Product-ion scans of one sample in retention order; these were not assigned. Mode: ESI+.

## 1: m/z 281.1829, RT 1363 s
{"mz_values": [55.0582, 125.0688, 125.0763, 137.0707, 138.0815, 149.0203, 149.0301, 150.0252, 151.0306, 167.1167, 198.8982, 203.0486, 205.0099, 248.9852, 265.0104],
 "intensity_values": [3, 14, 7, 19, 38, 20, 15, 95, 15, 21, 6, 12, 53, 100, 23]}

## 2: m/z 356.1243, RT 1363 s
{"mz_values": [141.0695, 154.0788, 176.0597, 177.0695, 182.0639, 221.0543, 225.0844, 233.0620, 235.0786, 237.0507, 253.0863, 264.0816, 265.0939, 266.0553, 267.9890, 280.0722, 281.0840, 282.0845, 283.0501, 291.0619, 293.0763, 294.0544, 309.0764, 310.0995, 356.1248],
 "intensity_values": [5, 5, 28, 33, 17, 19, 6, 19, 19, 13, 100, 20, 7, 21, 14, 21, 21, 14, 14, 46, 79, 22, 37, 22, 59]}

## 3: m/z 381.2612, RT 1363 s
{"mz_values": [197.0812, 363.1762],
 "intensity_values": [100, 68]}

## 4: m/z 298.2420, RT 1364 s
{"mz_values": [74.0481, 107.0896, 109.9889, 118.9948, 205.0172, 206.0120, 249.9883, 265.0171, 266.0186, 266.0375, 281.0522, 282.0403, 282.0586],
 "intensity_values": [6, 10, 5, 10, 10, 26, 100, 8, 56, 8, 19, 12, 41]}

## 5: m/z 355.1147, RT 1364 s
{"mz_values": [73.0492, 107.0896, 166.0658, 181.0552, 222.9409, 237.0606, 237.0856, 247.0526, 250.9598, 263.0678, 265.0378, 266.9956, 267.0048, 319.2205, 355.1182],
 "intensity_values": [34, 14, 60, 18, 45, 31, 20, 31, 21, 43, 22, 76, 33, 47, 100]}

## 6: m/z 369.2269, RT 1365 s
{"mz_values": [56.9662, 71.9545, 84.9594, 149.0277, 181.0552, 195.0726, 195.0795, 211.0565, 211.0626, 221.0786, 225.0814, 237.0813, 239.1589, 333.1736, 351.1675, 351.1950],
 "intensity_values": [29, 5, 10, 27, 15, 38, 23, 48, 67, 16, 41, 76, 17, 100, 36, 67]}

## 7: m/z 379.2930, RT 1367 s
{"mz_values": [67.0571, 91.0552, 144.9291, 149.1017, 157.1040, 163.0686, 175.0789, 344.2437, 361.2271, 361.2466, 361.2787],
 "intensity_values": [4, 25, 19, 13, 26, 20, 7, 78, 50, 30, 100]}

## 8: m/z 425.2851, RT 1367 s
{"mz_values": [165.9784, 222.9595, 227.0367, 244.0389, 335.2195, 425.2859],
 "intensity_values": [6, 3, 49, 62, 12, 100]}

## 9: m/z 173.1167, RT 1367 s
{"mz_values": [55.9364, 56.9455, 62.9831, 67.0570, 70.0552, 71.9295, 72.9348, 76.0232, 82.9860, 84.9640, 90.9020, 103.0336, 131.9309, 158.0642],
 "intensity_values": [12, 5, 9, 5, 9, 12, 12, 12, 4, 2, 100, 24, 34, 12]}

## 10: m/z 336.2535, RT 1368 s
{"mz_values": [122.0313, 122.0592, 133.0523, 136.0719, 137.0882, 178.1228, 179.1253, 179.1354, 192.1324, 193.1329, 204.1320, 206.1554, 221.1289, 262.2193, 290.1857, 290.2082, 290.2367, 308.2111],
 "intensity_values": [6, 11, 5, 20, 5, 6, 4, 8, 23, 12, 8, 8, 4, 24, 2, 100, 7, 18]}

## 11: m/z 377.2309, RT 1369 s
{"mz_values": [120.0818, 151.1066, 296.2148, 359.2148, 359.2389, 377.2265],
 "intensity_values": [7, 3, 23, 4, 12, 100]}

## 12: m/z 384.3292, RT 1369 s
{"mz_values": [147.0795, 184.0192, 194.0480, 251.0571, 349.2944, 366.1151, 366.3155],
 "intensity_values": [11, 12, 4, 14, 59, 23, 100]}

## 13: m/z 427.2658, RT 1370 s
{"mz_values": [86.1007, 120.0856, 228.0392, 234.1490, 237.0806, 291.1551, 337.2469, 351.1783, 373.1613, 381.1348, 427.2660],
 "intensity_values": [8, 3, 2, 37, 21, 3, 25, 28, 20, 12, 100]}

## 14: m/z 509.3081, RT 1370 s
{"mz_values": [185.0466, 347.2485, 347.2713, 491.1016],
 "intensity_values": [6, 100, 80, 19]}

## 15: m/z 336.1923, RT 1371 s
{"mz_values": [56.9689, 135.0891, 136.0787, 164.0947, 165.1440, 192.1320, 192.1408, 193.1346, 221.1142, 221.1301, 249.0942, 290.1934, 290.2056, 308.2187],
 "intensity_values": [3, 9, 29, 19, 24, 16, 11, 100, 6, 34, 24, 19, 74, 20]}

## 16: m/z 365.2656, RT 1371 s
{"mz_values": [335.2402, 365.2608],
 "intensity_values": [2, 100]}

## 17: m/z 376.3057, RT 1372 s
{"mz_values": [67.0586, 81.0751, 91.0553, 99.0791, 111.0385, 117.0774, 121.0836, 137.0993, 141.1241, 163.1046, 169.1288, 179.1471, 181.0694, 277.2201, 295.2278, 305.2538, 313.2263, 313.2442, 358.2204, 376.3081],
 "intensity_values": [7, 2, 5, 4, 4, 4, 3, 8, 8, 5, 5, 5, 5, 45, 100, 9, 7, 24, 2, 33]}

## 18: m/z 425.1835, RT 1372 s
{"mz_values": [139.1119, 425.1838],
 "intensity_values": [4, 100]}

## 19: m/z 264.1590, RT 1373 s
{"mz_values": [55.9361, 79.0578, 108.0490, 122.0632, 160.9875, 191.0644, 207.0324],
 "intensity_values": [3, 4, 5, 14, 11, 12, 100]}

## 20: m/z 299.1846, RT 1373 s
{"mz_values": [72.0815, 95.0878, 190.9996, 193.0035, 250.9809, 267.0162, 267.0300, 281.0427, 283.0410],
 "intensity_values": [3, 6, 12, 12, 50, 7, 15, 15, 100]}

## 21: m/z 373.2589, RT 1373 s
{"mz_values": [69.0708, 73.0475, 74.0529, 75.0462, 79.0541, 105.0692, 109.1012, 149.0466, 176.0158, 207.0296, 222.9437, 250.9795, 252.9702, 266.9904, 267.0025, 267.0123, 267.0202, 268.0006, 268.9464, 268.9964, 270.9835, 282.0539, 283.0526, 283.0680, 355.0769, 357.0692, 357.0802],
 "intensity_values": [5, 26, 10, 23, 4, 7, 3, 8, 2, 9, 18, 32, 33, 4, 18, 8, 8, 5, 10, 100, 3, 11, 5, 16, 6, 29, 5]}

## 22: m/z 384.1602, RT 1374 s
{"mz_values": [59.0520, 130.8855, 133.9793, 167.0109, 182.0030, 184.0193, 266.0638, 284.0518],
 "intensity_values": [8, 8, 9, 10, 5, 100, 48, 37]}

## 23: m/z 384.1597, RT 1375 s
{"mz_values": [113.9754, 129.9740, 139.9855, 163.9917, 170.0135, 179.0138, 180.1005, 184.0191, 190.0124, 197.0248, 208.0237, 210.0315, 238.0731, 240.0369, 240.0664, 251.0368, 253.0394, 254.0628, 266.0594, 283.0656, 284.0720, 293.1863, 310.0734, 313.2175, 320.2134, 338.0677],
 "intensity_values": [13, 5, 5, 21, 22, 11, 26, 68, 29, 12, 12, 12, 13, 52, 19, 20, 27, 10, 66, 7, 100, 7, 15, 15, 7, 8]}

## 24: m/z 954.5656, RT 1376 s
{"mz_values": [217.1309, 242.1507, 243.1353, 245.1199, 245.1346, 260.1608, 330.2211, 353.2402, 407.2562, 435.2567, 486.2480, 486.2777, 486.2929, 554.3085, 554.3441, 582.3087, 582.3400, 617.3563, 617.3818, 617.4012, 667.3954, 667.4173, 695.3992, 695.4310, 730.4614, 823.4870],
 "intensity_values": [32, 11, 5, 5, 11, 5, 18, 5, 8, 16, 7, 11, 12, 16, 24, 11, 35, 100, 22, 7, 5, 18, 83, 50, 8, 48]}

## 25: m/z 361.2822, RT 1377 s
{"mz_values": [121.0829, 191.1550, 259.2239, 305.2096, 305.2254, 343.2840],
 "intensity_values": [8, 60, 35, 25, 88, 100]}

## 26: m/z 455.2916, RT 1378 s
{"mz_values": [67.0589, 91.0519, 93.0705, 109.0982, 129.0674, 139.0645, 146.0944, 160.0773, 163.0352, 164.0784, 193.0397, 204.1007, 206.0773, 210.1031, 210.1225, 225.0781, 230.1068, 234.1113, 236.1227, 239.0834, 241.0547, 255.1707, 360.2408, 360.2615, 409.1736, 455.2930],
 "intensity_values": [1, 1, 1, 1, 1, 2, 2, 2, 1, 1, 2, 2, 3, 2, 2, 2, 2, 3, 2, 1, 1, 5, 15, 11, 1, 100]}

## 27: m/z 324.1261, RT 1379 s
{"mz_values": [55.0578, 103.0522, 115.0696, 120.0818, 128.0517, 131.0478, 146.0531, 149.0217, 173.0550, 183.0746, 201.0376, 201.0490, 217.0846, 237.0731, 260.1107, 278.1143, 279.0934, 306.2347],
 "intensity_values": [7, 13, 5, 2, 18, 16, 8, 61, 9, 9, 10, 13, 13, 14, 4, 77, 100, 4]}

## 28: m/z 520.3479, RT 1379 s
{"mz_values": [81.0713, 83.0484, 123.1159, 147.0649, 147.1154, 151.1126, 161.1012, 181.1214, 189.1642, 277.2311, 277.2523, 281.0455, 282.0407, 282.0597, 287.2339, 305.2485, 305.2679, 323.2218, 323.2590, 485.2737, 485.3153],
 "intensity_values": [3, 4, 5, 8, 11, 8, 6, 16, 2, 3, 8, 8, 13, 3, 32, 25, 11, 11, 100, 7, 16]}

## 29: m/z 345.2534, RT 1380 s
{"mz_values": [67.0528, 81.0751, 91.0560, 158.0829, 159.0940, 171.0915, 288.1797, 299.0757, 327.0545, 327.2252, 327.2496, 328.0762, 345.2553],
 "intensity_values": [1, 2, 2, 1, 27, 5, 16, 3, 2, 14, 8, 4, 100]}

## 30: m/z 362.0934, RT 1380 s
{"mz_values": [67.0554, 81.0713, 188.0392, 192.1012, 295.2272, 313.2340, 317.1727, 344.2801],
 "intensity_values": [13, 30, 22, 91, 100, 15, 15, 78]}

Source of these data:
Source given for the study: vinegar
MS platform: Agilent 5977B,  TripleTOF5600
Sample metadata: material: commercial vinegar
Dataset: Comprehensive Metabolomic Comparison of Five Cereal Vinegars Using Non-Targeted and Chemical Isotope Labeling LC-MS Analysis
